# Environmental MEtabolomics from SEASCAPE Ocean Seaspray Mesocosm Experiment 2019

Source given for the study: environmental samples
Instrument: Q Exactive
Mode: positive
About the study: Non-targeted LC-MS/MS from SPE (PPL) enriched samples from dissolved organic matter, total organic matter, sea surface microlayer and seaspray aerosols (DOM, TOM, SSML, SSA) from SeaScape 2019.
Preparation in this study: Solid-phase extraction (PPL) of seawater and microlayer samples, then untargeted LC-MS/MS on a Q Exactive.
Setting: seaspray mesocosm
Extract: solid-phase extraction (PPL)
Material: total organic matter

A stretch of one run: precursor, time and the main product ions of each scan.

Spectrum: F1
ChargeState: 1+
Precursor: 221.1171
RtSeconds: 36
mz: [119.0855, 133.0649, 133.1016, 137.0600, 147.0809, 151.0751, 161.0603, 161.0959, 161.1334, 165.0550, 175.0757, 175.1111, 179.0707, 179.1067, 193.0859, 203.0701, 203.1056, 221.1144]
rel: [0.11, 0.11, 0.14, 0.12, 0.14, 0.09, 0.14, 0.35, 0.13, 0.22, 0.10, 0.17, 0.13, 0.34, 0.09, 0.10, 0.21, 1.00]

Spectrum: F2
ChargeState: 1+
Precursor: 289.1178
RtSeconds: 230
mz: [217.1051, 228.9497, 229.1353, 243.1140, 245.1279, 257.0923, 257.1290, 271.1073, 289.1200]
rel: [0.04, 0.02, 0.02, 0.05, 0.17, 0.02, 0.03, 0.93, 1.00]

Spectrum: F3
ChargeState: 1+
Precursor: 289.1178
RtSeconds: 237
mz: [217.1044, 243.1157, 245.1282, 257.1278, 271.1075, 289.1213]
rel: [0.12, 0.04, 0.16, 0.02, 0.94, 1.00]

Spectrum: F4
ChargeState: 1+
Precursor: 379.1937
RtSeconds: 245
mz: [122.0711, 123.0790, 152.0696, 240.0688, 265.1109, 297.0872, 315.0977, 315.1335, 319.1304, 333.1454, 334.1244, 343.0920, 343.1296, 351.1503, 361.1033, 361.1397, 361.1790, 379.1927]
rel: [0.16, 0.03, 0.01, 0.01, 0.02, 0.01, 0.01, 0.01, 0.01, 0.01, 0.01, 0.01, 0.01, 0.01, 0.01, 0.03, 0.01, 1.00]

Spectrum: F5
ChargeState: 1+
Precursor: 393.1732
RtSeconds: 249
mz: [122.0706, 127.0319, 216.0863, 300.1116, 301.1145, 305.1561, 319.1287, 329.1107, 329.1482, 333.1474, 335.1673, 347.1585, 357.1086, 361.1376, 375.1195, 375.1569, 375.1938, 393.1703]
rel: [0.01, 0.01, 0.01, 0.01, 0.01, 0.01, 0.03, 0.01, 0.01, 0.01, 0.14, 0.01, 0.01, 0.02, 0.02, 0.01, 0.01, 1.00]

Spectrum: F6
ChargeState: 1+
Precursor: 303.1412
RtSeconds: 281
mz: [215.1255, 229.0976, 231.1199, 241.1354, 243.1129, 245.1365, 257.0938, 257.1355, 259.1086, 259.1454, 267.0772, 271.1073, 275.1046, 275.1409, 285.0891, 285.1251, 285.1590, 303.1409]
rel: [0.01, 0.01, 0.13, 0.01, 0.01, 0.01, 0.01, 0.16, 0.01, 0.01, 0.01, 0.02, 0.01, 0.01, 0.02, 0.05, 0.01, 1.00]

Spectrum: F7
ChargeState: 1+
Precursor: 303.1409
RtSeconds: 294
mz: [227.1190, 229.1819, 231.1201, 241.0967, 241.1393, 243.1121, 245.1354, 257.0934, 257.1356, 258.1133, 259.1070, 259.1442, 267.0765, 271.1065, 275.1386, 285.0870, 285.1235, 303.1409]
rel: [0.01, 0.01, 0.12, 0.01, 0.01, 0.01, 0.01, 0.01, 0.15, 0.01, 0.01, 0.01, 0.01, 0.02, 0.01, 0.02, 0.07, 1.00]

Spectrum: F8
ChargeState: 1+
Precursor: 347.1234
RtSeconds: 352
mz: [138.0549, 164.0707, 166.0499, 182.0812, 226.0863, 240.1020, 241.0971, 256.0967, 268.0967, 269.0921, 283.1077, 286.1074, 287.1027, 288.1063, 301.1183, 311.1026, 319.1288, 347.1275]
rel: [0.36, 0.25, 0.42, 0.38, 0.58, 0.17, 0.56, 0.17, 0.43, 0.47, 0.36, 0.29, 1.00, 0.15, 0.78, 0.25, 0.40, 0.77]

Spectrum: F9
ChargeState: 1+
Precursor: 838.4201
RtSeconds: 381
mz: [81.0334, 135.0806, 139.0750, 157.0861, 163.0751, 246.1117, 247.1200, 248.1283, 302.1380, 326.1388, 330.1323, 392.1838, 410.1492, 410.1959, 412.2184, 428.1577, 428.2063, 488.2560]
rel: [0.03, 0.05, 0.05, 0.05, 0.05, 0.11, 0.09, 0.04, 0.14, 0.10, 0.12, 0.07, 0.05, 1.00, 0.04, 0.05, 0.63, 0.05]

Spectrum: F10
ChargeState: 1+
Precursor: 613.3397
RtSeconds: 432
mz: [71.0703, 73.0925, 75.9196, 76.0022, 86.0968, 120.1522, 121.0648, 122.0714, 140.1072, 144.8938, 147.8347, 175.9766, 207.8325, 277.2055, 339.0938, 352.3118, 406.4980, 414.7538]
rel: [0.33, 0.32, 0.32, 0.31, 0.54, 0.39, 0.32, 1.00, 0.95, 0.35, 0.35, 0.36, 0.35, 0.38, 0.38, 0.32, 0.40, 0.36]

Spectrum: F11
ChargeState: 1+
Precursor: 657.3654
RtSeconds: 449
mz: [122.0704]
rel: [1.00]

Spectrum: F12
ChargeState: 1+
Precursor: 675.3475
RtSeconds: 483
mz: [122.0715, 176.1068, 177.1138, 206.1173, 216.1027, 234.1122, 235.1168, 293.1502, 601.2288, 601.2753, 601.3723, 602.2794, 602.3744]
rel: [0.02, 1.00, 0.16, 0.27, 0.03, 0.15, 0.02, 0.04, 0.04, 0.11, 0.69, 0.03, 0.20]

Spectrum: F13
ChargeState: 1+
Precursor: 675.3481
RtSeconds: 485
mz: [176.1067, 177.1147, 206.1167, 234.1121, 601.2268, 601.2739, 601.3718, 656.9707]
rel: [1.00, 0.13, 0.21, 0.12, 0.05, 0.10, 0.70, 0.03]

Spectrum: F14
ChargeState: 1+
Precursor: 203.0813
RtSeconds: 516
mz: [105.0332, 131.0855, 133.0648, 157.0760, 157.1011, 159.0917, 161.0598, 161.0961, 175.0867, 175.1108, 203.0836]
rel: [0.03, 0.05, 0.05, 0.05, 0.03, 0.50, 0.06, 0.03, 1.00, 0.03, 0.65]

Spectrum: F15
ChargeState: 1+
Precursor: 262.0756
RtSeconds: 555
mz: [234.0813, 235.0843, 262.0762]
rel: [0.60, 0.06, 1.00]

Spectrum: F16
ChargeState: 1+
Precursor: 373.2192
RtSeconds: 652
mz: [217.1045, 301.1619, 373.2199]
rel: [0.60, 0.17, 1.00]

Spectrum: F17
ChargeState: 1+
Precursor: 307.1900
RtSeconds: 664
mz: [109.1007, 123.0806, 141.0548, 151.0753, 163.0748, 165.0908, 189.1272, 191.1057, 205.1216, 207.1378, 231.1376, 243.1385, 247.0896, 249.1480, 261.1486, 289.0981, 289.1793, 307.1941]
rel: [0.12, 0.13, 0.10, 1.00, 0.09, 0.12, 0.37, 0.08, 0.13, 0.45, 0.49, 0.09, 0.12, 0.39, 0.09, 0.12, 0.12, 0.52]

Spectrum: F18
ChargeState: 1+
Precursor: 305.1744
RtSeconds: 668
mz: [107.0855, 109.0651, 151.0755, 159.0438, 159.1166, 173.0958, 187.1118, 201.1267, 203.1060, 205.1213, 227.1417, 245.1535, 247.1329, 259.1315, 259.1687, 263.1634, 287.1647, 305.1765]
rel: [0.21, 0.16, 0.24, 0.42, 0.16, 0.21, 0.17, 0.16, 0.16, 0.16, 0.18, 0.18, 0.36, 0.24, 0.20, 0.25, 0.32, 1.00]

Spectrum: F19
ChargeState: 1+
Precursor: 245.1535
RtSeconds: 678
mz: [81.0698, 105.0697, 143.0855, 145.1014, 155.0857, 157.1012, 171.1169, 185.0962, 185.1325, 189.0548, 197.1324, 199.1118, 199.1482, 209.1328, 215.1426, 227.1064, 227.1420, 245.1517]
rel: [0.10, 0.10, 0.11, 0.10, 0.11, 0.28, 0.10, 0.11, 0.14, 0.14, 0.28, 0.11, 0.22, 0.12, 0.17, 0.11, 0.27, 1.00]

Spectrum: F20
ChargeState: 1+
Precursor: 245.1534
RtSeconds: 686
mz: [81.0697, 105.0697, 131.0855, 143.0855, 145.1010, 155.0855, 157.1011, 159.0803, 183.1166, 185.0961, 185.1322, 197.1324, 199.1119, 199.1478, 209.1325, 215.1430, 227.1429, 245.1513]
rel: [0.20, 0.19, 0.17, 0.14, 0.13, 0.16, 0.33, 0.10, 0.11, 0.09, 0.15, 0.42, 0.10, 0.27, 0.19, 0.27, 0.38, 1.00]

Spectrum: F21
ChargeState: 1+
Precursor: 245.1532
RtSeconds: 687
mz: [81.0696, 105.0697, 131.0855, 143.0853, 145.1008, 155.0854, 157.1010, 169.1010, 183.1167, 185.0959, 185.1323, 197.1324, 199.1117, 199.1479, 209.1322, 215.1427, 227.1427, 245.1509]
rel: [0.16, 0.16, 0.14, 0.14, 0.10, 0.13, 0.33, 0.09, 0.10, 0.10, 0.12, 0.35, 0.11, 0.23, 0.17, 0.22, 0.36, 1.00]

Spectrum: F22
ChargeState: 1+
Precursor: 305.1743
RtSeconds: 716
mz: [95.0853, 105.0333, 111.0803, 121.1012, 125.0960, 137.0962, 165.0910, 193.0859, 201.1276, 203.1066, 227.1429, 229.1226, 241.1584, 245.1538, 259.1691, 269.1544, 287.1653, 305.1772]
rel: [0.11, 0.85, 0.84, 0.14, 0.18, 0.13, 0.31, 1.00, 0.13, 0.16, 0.26, 0.17, 0.12, 0.35, 0.16, 0.29, 0.39, 0.68]

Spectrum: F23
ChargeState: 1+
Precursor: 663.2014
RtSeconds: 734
mz: [109.1014, 173.0959, 473.1528, 474.1689, 489.1251, 512.1572, 514.1719, 517.0810, 517.1588, 518.1646, 530.1714, 544.1697, 545.1916, 575.1700, 587.2062, 590.1947, 604.2117, 645.2182]
rel: [0.03, 0.29, 0.18, 0.04, 0.05, 0.03, 0.05, 0.09, 1.00, 0.24, 0.04, 0.08, 0.09, 0.04, 0.10, 0.17, 0.06, 0.07]

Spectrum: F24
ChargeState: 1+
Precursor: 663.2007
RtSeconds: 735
mz: [109.1009, 173.0962, 473.1523, 486.1725, 503.1377, 514.1660, 517.0787, 517.1430, 518.1487, 531.1727, 544.1675, 545.1758, 587.1865, 590.1908, 603.1970, 604.2051, 613.1862, 645.2174]
rel: [0.04, 0.48, 0.21, 0.04, 0.06, 0.06, 0.07, 1.00, 0.21, 0.05, 0.08, 0.10, 0.09, 0.17, 0.05, 0.05, 0.06, 0.06]

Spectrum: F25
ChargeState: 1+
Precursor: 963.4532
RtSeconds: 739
mz: [97.0282, 127.0387, 145.0497, 161.0703, 205.0984, 249.0874, 351.1590, 353.1366, 395.1861, 397.1659, 547.3358, 565.3661, 583.2434, 583.2866, 583.3777]
rel: [0.04, 0.12, 0.05, 0.02, 0.04, 0.03, 0.03, 0.03, 0.03, 0.03, 0.04, 0.10, 0.04, 0.11, 1.00]

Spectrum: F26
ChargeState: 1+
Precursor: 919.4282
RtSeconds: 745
mz: [85.0281, 97.0284, 115.0387, 127.0387, 133.0495, 161.0710, 162.0791, 205.0970, 249.0866, 309.1080, 353.1343, 503.3091, 521.3374, 539.2299, 539.2670, 539.3497, 539.4341, 540.3521]
rel: [0.03, 0.02, 0.03, 0.05, 0.04, 0.05, 0.04, 0.10, 0.06, 0.02, 0.02, 0.02, 0.15, 0.05, 0.11, 1.00, 0.03, 0.07]

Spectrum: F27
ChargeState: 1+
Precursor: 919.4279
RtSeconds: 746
mz: [85.0281, 97.0281, 115.0387, 127.0387, 133.0496, 145.0495, 161.0708, 162.0788, 205.0971, 249.0866, 309.1086, 351.1544, 503.3107, 521.3215, 539.2306, 539.2670, 539.3486, 540.3517]
rel: [0.05, 0.03, 0.04, 0.06, 0.04, 0.02, 0.06, 0.04, 0.12, 0.06, 0.03, 0.02, 0.03, 0.14, 0.06, 0.09, 1.00, 0.07]

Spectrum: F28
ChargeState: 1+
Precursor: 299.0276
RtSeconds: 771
mz: [147.0807, 159.0803, 173.0962, 183.1177, 210.1048, 211.1486, 227.1184, 239.0070, 239.1424, 253.1237, 253.1592, 255.1136, 271.1082, 281.0948, 281.1549, 281.1921, 282.1087, 284.1172]
rel: [0.32, 0.40, 0.34, 0.28, 0.41, 0.31, 0.36, 0.37, 0.30, 0.32, 0.54, 0.32, 0.67, 0.39, 1.00, 0.58, 0.59, 0.33]

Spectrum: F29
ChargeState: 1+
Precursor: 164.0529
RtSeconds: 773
mz: [116.0619, 136.0215, 139.0544, 140.0622, 144.0572, 146.0594, 149.0294, 152.0622, 164.0529]
rel: [0.02, 0.01, 0.02, 0.13, 0.01, 0.01, 0.02, 0.01, 1.00]

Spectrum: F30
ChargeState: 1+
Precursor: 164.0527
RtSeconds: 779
mz: [116.0621, 136.0216, 139.0543, 140.0621, 144.0568, 146.0607, 149.0294, 164.0530]
rel: [0.01, 0.01, 0.01, 0.06, 0.01, 0.01, 0.02, 1.00]

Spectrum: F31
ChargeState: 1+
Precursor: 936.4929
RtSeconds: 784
mz: [166.0862, 167.0899, 296.1125, 310.1291, 472.1805]
rel: [1.00, 0.06, 0.05, 0.08, 0.06]

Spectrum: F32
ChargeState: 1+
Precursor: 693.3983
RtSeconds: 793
mz: [86.0597, 107.0852, 141.1023, 142.1056, 145.1005, 161.1320, 184.0734, 185.1318, 229.1945, 236.0685, 255.2106, 272.2374, 273.2200, 290.2478, 543.4268, 544.4436, 553.3040, 599.4206]
rel: [0.03, 0.02, 1.00, 0.05, 0.02, 0.03, 0.02, 0.03, 0.03, 0.16, 0.05, 0.11, 0.02, 0.20, 0.12, 0.03, 0.06, 0.04]

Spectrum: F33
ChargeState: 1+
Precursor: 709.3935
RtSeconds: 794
mz: [102.0549, 141.1024, 142.1061, 149.1324, 236.0689, 289.2159, 306.2431, 307.2462, 559.4398, 560.4431, 569.3196, 615.4362]
rel: [0.04, 1.00, 0.08, 0.02, 0.10, 0.06, 0.12, 0.04, 0.08, 0.04, 0.02, 0.03]

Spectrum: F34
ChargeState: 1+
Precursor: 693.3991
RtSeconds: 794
mz: [86.0603, 141.1022, 142.1059, 149.1325, 229.1945, 236.0686, 255.2112, 272.2374, 273.2428, 290.2476, 543.4443, 544.4454, 553.3055, 599.4406, 600.4445]
rel: [0.02, 1.00, 0.04, 0.03, 0.03, 0.15, 0.05, 0.14, 0.02, 0.16, 0.13, 0.04, 0.04, 0.03, 0.02]

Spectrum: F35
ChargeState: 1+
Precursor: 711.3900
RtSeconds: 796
mz: [102.0545, 141.1022, 142.1058, 149.1324, 236.0683, 238.0648, 288.2329, 289.2141, 306.2429, 307.2453, 559.4219, 560.4426]
rel: [0.04, 1.00, 0.14, 0.02, 0.06, 0.07, 0.02, 0.04, 0.09, 0.05, 0.05, 0.07]

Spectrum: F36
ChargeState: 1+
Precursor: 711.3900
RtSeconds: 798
mz: [102.0551, 109.1014, 135.1169, 141.1022, 142.1060, 149.1327, 156.1014, 236.0680, 237.0709, 238.0652, 289.2172, 306.2420, 307.2481, 559.4216, 560.4440, 571.3153, 615.4316]
rel: [0.03, 0.02, 0.02, 1.00, 0.10, 0.02, 0.04, 0.05, 0.03, 0.07, 0.04, 0.11, 0.04, 0.08, 0.03, 0.03, 0.02]

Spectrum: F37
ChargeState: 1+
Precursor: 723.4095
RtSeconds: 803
mz: [116.0713, 141.1021, 142.0870, 207.1389, 224.0514, 236.0699, 303.2346, 320.2586, 573.4573]
rel: [0.07, 1.00, 0.06, 0.08, 0.14, 0.11, 0.06, 0.14, 0.08]

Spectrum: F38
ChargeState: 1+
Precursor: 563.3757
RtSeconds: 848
mz: [122.0711, 184.0730]
rel: [1.00, 0.46]

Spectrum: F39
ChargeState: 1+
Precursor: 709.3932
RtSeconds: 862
mz: [102.0546, 141.1022, 142.1058, 236.0681, 288.2306, 289.2156, 306.2426, 307.2464, 559.3549, 559.4407, 560.4440, 569.3017, 635.4196]
rel: [0.03, 1.00, 0.06, 0.11, 0.03, 0.05, 0.12, 0.03, 0.02, 0.18, 0.07, 0.02, 0.03]

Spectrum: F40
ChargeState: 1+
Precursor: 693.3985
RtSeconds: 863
mz: [86.0600, 104.1067, 141.1021, 142.1059, 149.1324, 159.1164, 229.1947, 236.0681, 255.2101, 272.2370, 273.2424, 290.2476, 291.2516, 543.3610, 543.4432, 544.4462, 553.3057, 619.4238]
rel: [0.03, 0.04, 1.00, 0.06, 0.03, 0.02, 0.04, 0.12, 0.04, 0.12, 0.03, 0.17, 0.03, 0.02, 0.28, 0.08, 0.04, 0.03]

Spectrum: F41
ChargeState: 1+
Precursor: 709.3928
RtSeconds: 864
mz: [138.0067, 141.1022, 156.1014, 161.1322, 192.9373, 219.7656, 236.0674, 242.2691, 285.1419, 289.2195, 306.2426, 448.7129, 474.0315, 490.8458, 504.0445, 559.4392]
rel: [0.03, 1.00, 0.03, 0.03, 0.03, 0.03, 0.10, 0.03, 0.03, 0.07, 0.14, 0.02, 0.03, 0.03, 0.03, 0.25]

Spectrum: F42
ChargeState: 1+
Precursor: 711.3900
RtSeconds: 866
mz: [102.0554, 119.0262, 137.1327, 141.1021, 142.1059, 159.1141, 236.0690, 238.0653, 288.2347, 289.2187, 290.2502, 306.2437, 307.2495, 559.3523, 559.4403, 560.4442, 561.4462, 637.4171]
rel: [0.03, 0.02, 0.02, 1.00, 0.10, 0.02, 0.05, 0.05, 0.02, 0.05, 0.02, 0.10, 0.03, 0.02, 0.14, 0.07, 0.03, 0.03]

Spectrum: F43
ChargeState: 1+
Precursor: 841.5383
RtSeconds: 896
mz: [86.0967, 157.1344, 158.1184, 185.1295, 185.1653, 186.1130, 213.1616, 214.1190, 231.1723, 257.1497, 284.1976, 300.1938, 328.1869, 399.2231]
rel: [0.05, 0.04, 0.04, 0.04, 0.07, 0.15, 0.05, 0.03, 0.05, 0.73, 0.03, 0.05, 1.00, 0.25]

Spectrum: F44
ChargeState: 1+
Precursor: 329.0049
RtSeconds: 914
mz: [91.0542, 98.9841, 116.9948, 174.9926, 176.9896, 268.2628]
rel: [0.03, 1.00, 0.07, 0.03, 0.02, 0.03]

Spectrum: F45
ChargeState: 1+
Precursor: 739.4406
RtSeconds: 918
mz: [71.0491, 100.0758, 104.1072, 109.1015, 141.1022, 184.0728, 229.1960, 236.0684, 255.2107, 272.2374, 304.2632, 535.3085, 557.4615, 567.3401, 589.4913, 707.3263, 707.4515, 708.4532]
rel: [0.04, 0.05, 0.03, 0.03, 1.00, 0.05, 0.05, 0.11, 0.08, 0.36, 0.15, 0.05, 0.12, 0.08, 0.08, 0.12, 0.55, 0.05]

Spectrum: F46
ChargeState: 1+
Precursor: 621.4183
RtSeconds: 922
mz: [147.0809, 165.0928, 184.0735, 209.8680, 421.8758]
rel: [0.92, 0.74, 0.94, 1.00, 0.71]

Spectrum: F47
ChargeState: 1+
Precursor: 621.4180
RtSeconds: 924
mz: [184.0737]
rel: [1.00]

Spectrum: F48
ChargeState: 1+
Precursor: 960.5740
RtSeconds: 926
mz: [322.1771, 350.2081, 360.1954, 393.2101, 439.2255, 449.2734, 450.2859, 506.2958, 507.3112, 562.3754, 563.3801, 572.3616, 605.3846, 606.3864, 633.4170, 634.4185, 704.4659, 718.4836]
rel: [0.11, 0.17, 0.10, 0.31, 0.13, 1.00, 0.18, 0.62, 0.15, 0.74, 0.25, 0.11, 0.36, 0.13, 0.34, 0.12, 0.12, 0.14]

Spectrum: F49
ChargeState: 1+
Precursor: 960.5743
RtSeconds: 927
mz: [350.2064, 393.2103, 449.2734, 450.2766, 506.2946, 507.3091, 533.3168, 534.3123, 562.3572, 563.3577, 572.3533, 605.3824, 606.3870, 633.3967, 634.4200, 643.3972, 704.4623, 718.4771]
rel: [0.16, 0.32, 1.00, 0.29, 0.64, 0.17, 0.12, 0.12, 0.80, 0.30, 0.15, 0.43, 0.18, 0.43, 0.17, 0.12, 0.19, 0.16]

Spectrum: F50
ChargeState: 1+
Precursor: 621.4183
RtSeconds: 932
mz: [184.0735, 534.0809]
rel: [1.00, 0.88]

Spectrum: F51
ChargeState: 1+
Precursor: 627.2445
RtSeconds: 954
mz: [478.2346, 495.2446, 496.2506, 505.2253, 506.2430, 522.2423, 526.2222, 533.2347, 540.2396, 549.2311, 550.1539, 550.2383, 551.2427, 554.1483, 554.2338, 555.2367, 567.2437, 568.2484]
rel: [0.05, 0.20, 0.05, 0.06, 0.05, 0.05, 0.16, 0.08, 0.05, 0.13, 0.09, 1.00, 0.27, 0.07, 0.73, 0.18, 0.17, 0.07]

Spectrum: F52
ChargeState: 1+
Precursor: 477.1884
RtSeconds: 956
mz: [96.0809, 361.1051, 477.1875]
rel: [0.02, 1.00, 0.85]

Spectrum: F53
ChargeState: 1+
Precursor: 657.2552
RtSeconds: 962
mz: [495.2402, 510.2428, 511.2341, 512.2395, 525.1511, 525.2300, 526.2325, 535.2360, 536.2583, 537.2310, 539.1650, 539.2466, 540.2507, 553.2627, 570.2679, 571.2711, 585.2946, 597.2580]
rel: [0.14, 0.07, 0.64, 0.17, 0.10, 1.00, 0.17, 0.12, 0.12, 0.10, 0.08, 0.83, 0.21, 0.10, 0.35, 0.08, 0.06, 0.23]

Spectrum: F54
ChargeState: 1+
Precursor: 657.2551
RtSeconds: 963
mz: [495.2404, 510.2393, 511.2340, 512.2383, 525.1476, 525.2280, 526.2310, 535.2356, 536.2402, 537.2325, 539.1621, 539.2291, 540.2322, 553.2459, 570.2477, 571.2507, 597.2556, 598.2599]
rel: [0.11, 0.07, 0.67, 0.24, 0.07, 1.00, 0.27, 0.12, 0.14, 0.08, 0.07, 0.86, 0.28, 0.11, 0.36, 0.12, 0.20, 0.09]

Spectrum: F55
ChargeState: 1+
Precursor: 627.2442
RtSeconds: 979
mz: [478.2449, 495.2475, 505.2226, 522.2236, 526.2202, 533.2159, 540.2514, 549.2117, 550.1152, 550.1516, 550.2203, 551.2244, 554.1453, 554.2153, 555.2180, 563.2330, 567.2410, 568.2277]
rel: [0.05, 0.10, 0.06, 0.07, 0.18, 0.05, 0.07, 0.19, 0.06, 0.07, 1.00, 0.26, 0.07, 0.80, 0.14, 0.05, 0.24, 0.06]

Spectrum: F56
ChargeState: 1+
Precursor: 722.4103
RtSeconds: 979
mz: [152.0680, 184.0732, 198.0520, 287.1367, 346.2094, 347.1934, 354.2151, 364.2209, 398.2048, 418.2680, 445.2790, 446.2615, 464.2734, 465.2829, 565.3536, 566.3563, 611.3631, 678.4489]
rel: [0.11, 0.41, 0.26, 0.14, 0.32, 0.70, 0.57, 0.14, 0.68, 0.57, 0.15, 0.18, 0.54, 0.17, 1.00, 0.13, 0.60, 0.23]

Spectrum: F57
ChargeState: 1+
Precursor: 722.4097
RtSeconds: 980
mz: [184.0733, 198.0522, 287.1357, 319.2010, 346.2104, 347.1933, 354.2155, 364.2199, 398.2046, 418.2673, 445.2751, 446.2609, 464.2724, 465.2796, 565.3538, 566.3575, 611.3628, 678.4490]
rel: [0.35, 0.27, 0.19, 0.10, 0.44, 0.75, 0.65, 0.16, 0.76, 0.61, 0.17, 0.18, 0.58, 0.21, 1.00, 0.16, 0.67, 0.30]

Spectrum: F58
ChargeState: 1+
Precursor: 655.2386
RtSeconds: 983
mz: [477.2278, 493.2231, 507.2401, 508.1539, 508.1859, 508.2469, 509.2625, 510.2361, 523.2353, 524.2413, 533.2180, 534.2404, 535.2385, 537.2131, 538.2165, 551.2299, 568.2509, 595.2407]
rel: [0.09, 0.10, 0.13, 0.05, 0.07, 1.00, 0.25, 0.08, 0.14, 0.10, 0.10, 0.20, 0.07, 0.40, 0.11, 0.08, 0.19, 0.09]

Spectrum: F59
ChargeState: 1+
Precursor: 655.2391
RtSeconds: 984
mz: [477.2286, 493.2238, 507.2408, 508.1552, 508.2475, 509.2626, 510.2226, 523.2352, 524.2402, 533.2192, 534.2259, 535.2367, 537.2134, 538.2162, 551.2282, 568.2493, 569.2526, 595.2394]
rel: [0.09, 0.08, 0.13, 0.05, 1.00, 0.28, 0.07, 0.14, 0.10, 0.13, 0.19, 0.10, 0.38, 0.13, 0.08, 0.18, 0.06, 0.10]

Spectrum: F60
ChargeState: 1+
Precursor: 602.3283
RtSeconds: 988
mz: [130.1140, 147.1168, 191.1043, 203.0336, 211.0512, 246.1102, 275.1627, 292.1160, 319.3711, 333.2025, 360.1781, 460.2332, 480.0234, 485.7212, 486.2585, 541.5974, 544.2245, 544.3049]
rel: [0.05, 0.06, 0.06, 0.06, 0.06, 0.09, 0.27, 1.00, 0.07, 0.45, 0.21, 0.26, 0.06, 0.06, 0.18, 0.06, 0.09, 0.67]

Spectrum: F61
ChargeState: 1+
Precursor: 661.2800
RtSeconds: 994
mz: [405.2058, 406.2099, 486.2239, 487.2251, 500.2509, 501.2429, 502.2479, 513.2539, 528.2811, 529.2722, 539.2571, 543.2485, 557.2665, 572.2789, 573.2664, 574.2878, 583.2647, 601.2760]
rel: [0.15, 0.18, 0.21, 0.33, 0.16, 0.44, 0.37, 0.18, 0.15, 0.34, 0.32, 0.24, 0.31, 0.13, 0.38, 1.00, 0.13, 0.55]

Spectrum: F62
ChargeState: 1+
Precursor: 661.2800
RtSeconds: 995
mz: [405.2046, 406.2015, 486.2229, 487.2238, 500.2409, 501.2418, 502.2489, 513.2559, 528.2794, 529.2719, 539.2548, 541.2528, 543.2654, 557.2680, 573.2823, 574.2871, 583.2640, 601.2761]
rel: [0.14, 0.19, 0.21, 0.31, 0.20, 0.42, 0.24, 0.19, 0.16, 0.39, 0.28, 0.13, 0.14, 0.36, 0.33, 1.00, 0.13, 0.52]

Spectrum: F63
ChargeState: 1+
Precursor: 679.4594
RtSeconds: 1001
mz: [111.1170, 132.9685, 147.0806, 184.0720, 189.1269, 197.8819, 200.8859, 478.5403]
rel: [0.71, 0.76, 0.87, 0.83, 0.85, 0.76, 0.79, 1.00]

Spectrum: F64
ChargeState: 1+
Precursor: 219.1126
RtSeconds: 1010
mz: [116.0495, 130.0651, 131.0730, 136.0757, 143.0605, 144.0681, 146.0967, 157.0887, 158.0965, 170.0966, 171.1042, 172.1122, 173.1197, 187.0867, 202.1102, 204.0901, 205.1096, 219.1144]
rel: [0.06, 0.08, 0.12, 0.07, 0.10, 0.18, 0.07, 0.12, 0.49, 0.06, 0.44, 0.32, 0.16, 0.65, 0.22, 0.15, 0.06, 1.00]

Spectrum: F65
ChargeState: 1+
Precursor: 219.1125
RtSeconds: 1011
mz: [130.0652, 131.0730, 136.0757, 143.0606, 144.0683, 146.0964, 157.0886, 158.0965, 161.0709, 170.0964, 171.1043, 172.1121, 173.1199, 187.0867, 202.1102, 204.0901, 205.1100, 219.1142]
rel: [0.09, 0.13, 0.08, 0.11, 0.17, 0.06, 0.12, 0.56, 0.06, 0.06, 0.49, 0.37, 0.15, 0.63, 0.23, 0.13, 0.08, 1.00]

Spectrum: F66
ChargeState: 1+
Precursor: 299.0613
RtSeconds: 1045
mz: [157.1011, 161.0958, 171.1167, 183.1166, 197.1321, 199.1489, 211.1479, 225.1275, 239.1424, 241.1222, 253.1956, 257.1324, 271.1113, 271.2058, 281.1549, 281.1898, 282.1439, 284.1188]
rel: [0.53, 0.60, 0.75, 0.64, 0.77, 0.57, 0.52, 0.61, 0.52, 0.56, 0.56, 0.70, 0.52, 0.53, 0.63, 1.00, 0.88, 0.55]

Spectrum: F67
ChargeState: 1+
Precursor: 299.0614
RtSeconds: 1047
mz: [171.1173, 183.1160, 197.1320, 201.1263, 211.1113, 211.1476, 239.1423, 239.1797, 253.1586, 253.1933, 256.1094, 257.1550, 271.1122, 271.1713, 271.2047, 281.1337, 281.1910, 282.1433]
rel: [0.82, 0.62, 0.62, 0.66, 0.55, 0.62, 0.62, 0.65, 0.61, 0.84, 0.53, 0.53, 0.77, 0.52, 0.86, 0.54, 1.00, 0.88]

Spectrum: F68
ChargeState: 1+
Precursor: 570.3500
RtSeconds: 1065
mz: [86.0963, 87.0994, 104.1072, 125.0000, 184.0735, 185.0771, 186.0780]
rel: [0.10, 0.03, 0.05, 0.08, 1.00, 0.37, 0.23]

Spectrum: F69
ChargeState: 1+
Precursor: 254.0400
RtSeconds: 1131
mz: [131.0730, 158.0965, 173.1199, 174.1233, 254.0362]
rel: [0.04, 0.24, 1.00, 0.05, 0.65]

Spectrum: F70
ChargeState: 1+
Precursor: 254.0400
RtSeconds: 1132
mz: [131.0729, 147.0440, 158.0964, 173.1198, 182.0150, 238.0987, 239.1028, 254.0360]
rel: [0.05, 0.04, 0.23, 1.00, 0.02, 0.03, 0.03, 0.79]

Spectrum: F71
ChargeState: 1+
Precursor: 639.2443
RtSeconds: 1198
mz: [414.1497, 463.2591, 465.1919, 466.2112, 479.2194, 480.2140, 489.2344, 506.2094, 507.2397, 508.2607, 517.2239, 523.2490, 535.2503, 537.2141, 551.2466, 552.2372, 561.2314, 579.2440]
rel: [0.12, 0.11, 0.40, 0.14, 0.41, 0.33, 0.18, 0.24, 0.36, 0.16, 0.88, 0.14, 0.67, 0.24, 0.25, 1.00, 0.34, 0.33]

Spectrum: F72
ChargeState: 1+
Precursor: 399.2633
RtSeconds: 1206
mz: [138.0914, 150.0551, 150.0911, 230.1185, 241.0978, 241.1339, 258.1120, 262.2162, 268.1203, 269.1285, 282.1373, 283.1454, 286.1330, 343.1171, 353.2583, 357.1328, 371.1484, 381.2529]
rel: [0.12, 0.10, 0.90, 0.08, 0.16, 0.09, 0.32, 0.99, 0.36, 0.18, 0.11, 0.10, 0.08, 0.14, 0.27, 0.28, 0.43, 1.00]

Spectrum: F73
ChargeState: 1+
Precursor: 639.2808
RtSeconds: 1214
mz: [489.2277, 507.2524, 515.2444, 517.2379, 529.2229, 530.2438, 533.2563, 535.2504, 545.2605, 551.2829, 561.2684, 562.2723, 579.2789, 580.2880, 589.2656, 590.2695, 607.2791, 621.2953]
rel: [0.49, 0.36, 0.68, 0.30, 0.90, 0.26, 0.28, 0.35, 0.57, 0.26, 1.00, 0.31, 0.33, 0.52, 0.94, 0.26, 0.28, 0.37]

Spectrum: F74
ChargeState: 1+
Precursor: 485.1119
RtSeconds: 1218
mz: [58.9069, 74.9923, 83.8824, 114.1019, 133.1027, 142.8629, 149.9445, 160.1512, 170.1750, 185.1144, 214.1714, 281.0555, 283.0332, 299.0641, 301.0427, 355.0737, 469.0796, 478.5199]
rel: [0.12, 0.11, 0.12, 0.11, 0.11, 0.13, 0.11, 0.12, 0.11, 1.00, 0.11, 0.36, 0.28, 0.64, 0.44, 0.63, 0.53, 0.13]
